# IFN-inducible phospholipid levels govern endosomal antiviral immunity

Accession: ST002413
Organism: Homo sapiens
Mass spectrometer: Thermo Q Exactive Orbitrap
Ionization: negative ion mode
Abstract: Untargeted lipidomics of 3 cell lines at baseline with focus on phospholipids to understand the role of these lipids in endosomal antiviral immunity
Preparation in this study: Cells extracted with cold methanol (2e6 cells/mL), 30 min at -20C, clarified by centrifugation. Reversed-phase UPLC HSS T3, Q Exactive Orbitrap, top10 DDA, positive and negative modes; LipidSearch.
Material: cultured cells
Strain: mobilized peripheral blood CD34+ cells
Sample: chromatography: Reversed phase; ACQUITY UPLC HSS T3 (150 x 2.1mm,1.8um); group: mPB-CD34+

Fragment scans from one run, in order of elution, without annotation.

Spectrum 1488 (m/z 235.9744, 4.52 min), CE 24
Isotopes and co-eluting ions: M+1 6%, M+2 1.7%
strong (>30%): 59.013
weak (<5%): 60.016 191.984 207.952 208.950 209.948 235.974

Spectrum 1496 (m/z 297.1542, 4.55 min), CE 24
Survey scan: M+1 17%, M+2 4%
strong (>30%): 297.154
medium (5-30%): 227.750
weak (<5%): 138.141 294.363

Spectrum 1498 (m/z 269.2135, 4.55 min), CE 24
strong (>30%): 59.012 269.217
medium (5-30%): 63.989 83.075 100.882 129.896 267.234

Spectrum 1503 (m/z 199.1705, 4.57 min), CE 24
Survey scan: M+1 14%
strong (>30%): 199.170
medium (5-30%): 59.012 65.943 102.117 117.050 156.894

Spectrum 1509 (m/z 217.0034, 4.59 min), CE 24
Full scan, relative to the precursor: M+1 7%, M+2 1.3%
strong (>30%): 59.013 174.992 217.003
medium (5-30%): 215.010
weak (<5%): 52.990

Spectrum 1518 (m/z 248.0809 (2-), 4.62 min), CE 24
strong (>30%): 248.081
medium (5-30%): 52.433 53.390 57.159 68.395 78.088 92.075 97.103 97.962 99.410

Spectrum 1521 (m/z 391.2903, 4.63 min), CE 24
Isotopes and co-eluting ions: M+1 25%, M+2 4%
strong (>30%): 59.013
medium (5-30%): 51.384 78.812 88.563 93.301 121.264 127.196 127.997 190.303 198.609 347.029

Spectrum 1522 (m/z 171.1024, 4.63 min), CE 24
strong (>30%): 171.102
medium (5-30%): 89.023 127.112 169.087 169.123

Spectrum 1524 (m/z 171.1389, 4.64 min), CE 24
strong (>30%): 171.138
medium (5-30%): 57.914 61.987 88.909 89.023 127.112 153.092 169.087

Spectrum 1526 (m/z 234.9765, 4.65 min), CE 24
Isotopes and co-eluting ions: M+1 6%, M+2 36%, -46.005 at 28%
strong (>30%): 59.013
medium (5-30%): 191.984 207.952
weak (<5%): 190.986 208.950 234.976

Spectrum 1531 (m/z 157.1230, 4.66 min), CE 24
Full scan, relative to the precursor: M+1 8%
strong (>30%): 115.920 157.123
medium (5-30%): 57.974 59.012 99.925 100.932 113.097 113.925 116.927
weak (<5%): 57.033 73.089 151.038

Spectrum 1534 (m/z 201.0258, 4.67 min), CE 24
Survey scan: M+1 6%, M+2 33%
strong (>30%): 59.013 116.927 199.170
medium (5-30%): 80.009 92.075 92.925 157.035 159.893 199.133 201.025

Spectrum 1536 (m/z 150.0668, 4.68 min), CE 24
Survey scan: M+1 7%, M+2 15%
strong (>30%): 65.013 65.997 118.898 136.016
medium (5-30%): 62.898 92.024 105.070 109.039 133.076 150.066

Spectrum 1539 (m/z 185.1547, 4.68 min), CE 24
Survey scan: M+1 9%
strong (>30%): 185.154
medium (5-30%): 59.013 67.050 92.075 115.920 141.092 159.014 169.161

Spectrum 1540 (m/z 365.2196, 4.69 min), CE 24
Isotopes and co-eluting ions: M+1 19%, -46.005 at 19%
strong (>30%): 73.963 83.970 103.976 175.898 253.085

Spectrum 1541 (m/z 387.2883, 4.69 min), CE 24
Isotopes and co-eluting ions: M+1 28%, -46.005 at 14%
strong (>30%): 69.938 102.055 145.173 191.132
medium (5-30%): 54.993

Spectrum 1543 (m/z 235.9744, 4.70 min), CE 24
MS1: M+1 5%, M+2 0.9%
strong (>30%): 59.013
medium (5-30%): 191.983
weak (<5%): 92.074 207.952 235.974

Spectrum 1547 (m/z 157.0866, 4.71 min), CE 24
strong (>30%): 115.920 157.087
medium (5-30%): 57.974 59.012 89.023 98.938 100.933 113.096 113.925 140.876

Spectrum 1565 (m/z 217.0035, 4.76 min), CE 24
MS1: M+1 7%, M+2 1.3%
strong (>30%): 59.013 174.992 217.003
medium (5-30%): 215.010
weak (<5%): 120.846 189.089 205.968 211.753

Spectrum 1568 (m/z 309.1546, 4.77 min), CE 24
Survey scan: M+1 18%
strong (>30%): 199.170 309.151
medium (5-30%): 52.003 74.049 143.877 165.162 226.823 278.935 297.998

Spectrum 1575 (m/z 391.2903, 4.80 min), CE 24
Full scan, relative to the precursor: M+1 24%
strong (>30%): 59.013
medium (5-30%): 59.684 65.600 65.904 88.549 120.080 200.519

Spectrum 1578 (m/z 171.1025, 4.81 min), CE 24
strong (>30%): 171.102
medium (5-30%): 50.013 53.040 57.033 59.012 62.913 83.024 89.023 127.076 127.112 169.123

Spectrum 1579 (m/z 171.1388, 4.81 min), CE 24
strong (>30%): 171.139
medium (5-30%): 89.023 92.073 92.078 127.076 127.112 168.989

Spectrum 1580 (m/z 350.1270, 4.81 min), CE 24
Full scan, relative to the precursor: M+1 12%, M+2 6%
strong (>30%): 265.149
medium (5-30%): 61.987 266.152 267.144 350.126

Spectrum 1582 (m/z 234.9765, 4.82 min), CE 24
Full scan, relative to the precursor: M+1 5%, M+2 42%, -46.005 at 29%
strong (>30%): 59.013
medium (5-30%): 191.984
weak (<5%): 207.953 208.951

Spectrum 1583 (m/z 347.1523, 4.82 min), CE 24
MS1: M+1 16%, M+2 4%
strong (>30%): 265.149
medium (5-30%): 266.151
weak (<5%): 92.072 92.077 96.959 211.958 235.033 265.177 272.336

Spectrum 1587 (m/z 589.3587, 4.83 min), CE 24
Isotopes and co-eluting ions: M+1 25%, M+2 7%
strong (>30%): 265.149
medium (5-30%): 266.152

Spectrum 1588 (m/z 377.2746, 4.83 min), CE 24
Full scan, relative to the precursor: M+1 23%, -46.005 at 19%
strong (>30%): 265.149 314.864
medium (5-30%): 66.078 92.076 141.002

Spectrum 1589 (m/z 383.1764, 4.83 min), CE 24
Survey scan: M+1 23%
strong (>30%): 59.012
medium (5-30%): 57.485 70.764 116.237 203.282 323.155 377.569

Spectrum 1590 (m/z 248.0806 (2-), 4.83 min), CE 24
strong (>30%): 248.081
medium (5-30%): 50.872 61.987 64.656 70.122 76.172 77.545 104.132 129.840 167.299 211.700 317.074 441.067

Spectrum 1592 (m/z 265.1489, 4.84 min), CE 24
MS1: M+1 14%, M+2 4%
strong (>30%): 265.149
medium (5-30%): 96.959

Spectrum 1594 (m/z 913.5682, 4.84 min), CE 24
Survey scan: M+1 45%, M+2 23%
strong (>30%): 265.149
medium (5-30%): 266.152

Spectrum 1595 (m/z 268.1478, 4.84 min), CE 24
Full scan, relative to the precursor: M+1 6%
strong (>30%): 266.152
medium (5-30%): 96.959 98.955 268.148

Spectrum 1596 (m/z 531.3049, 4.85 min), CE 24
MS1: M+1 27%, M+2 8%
strong (>30%): 265.148
medium (5-30%): 266.152
weak (<5%): 394.030 429.710 526.091

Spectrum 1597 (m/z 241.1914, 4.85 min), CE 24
strong (>30%): 59.013 72.006 92.075 109.105 116.928 195.907 223.027

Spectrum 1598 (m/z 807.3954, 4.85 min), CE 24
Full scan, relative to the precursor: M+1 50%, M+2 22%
strong (>30%): 265.149
medium (5-30%): 92.074 109.141 266.151 365.073
weak (<5%): 115.920 156.091 260.942 265.122 334.781 574.750 583.898 785.770

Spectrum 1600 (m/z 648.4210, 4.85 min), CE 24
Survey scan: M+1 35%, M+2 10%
strong (>30%): 265.149
medium (5-30%): 92.074 234.222 251.877 266.152

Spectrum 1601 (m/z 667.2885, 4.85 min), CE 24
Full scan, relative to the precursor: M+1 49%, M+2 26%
strong (>30%): 265.148
medium (5-30%): 60.950 76.955 140.073

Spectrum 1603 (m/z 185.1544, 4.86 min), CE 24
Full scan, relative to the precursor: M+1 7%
strong (>30%): 185.154
medium (5-30%): 59.013 63.947 92.071 92.076 102.095 115.920 141.092 141.128 182.860

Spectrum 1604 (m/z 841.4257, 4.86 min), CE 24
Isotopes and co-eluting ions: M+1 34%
strong (>30%): 113.857 233.951 265.149 571.652 628.826 645.031
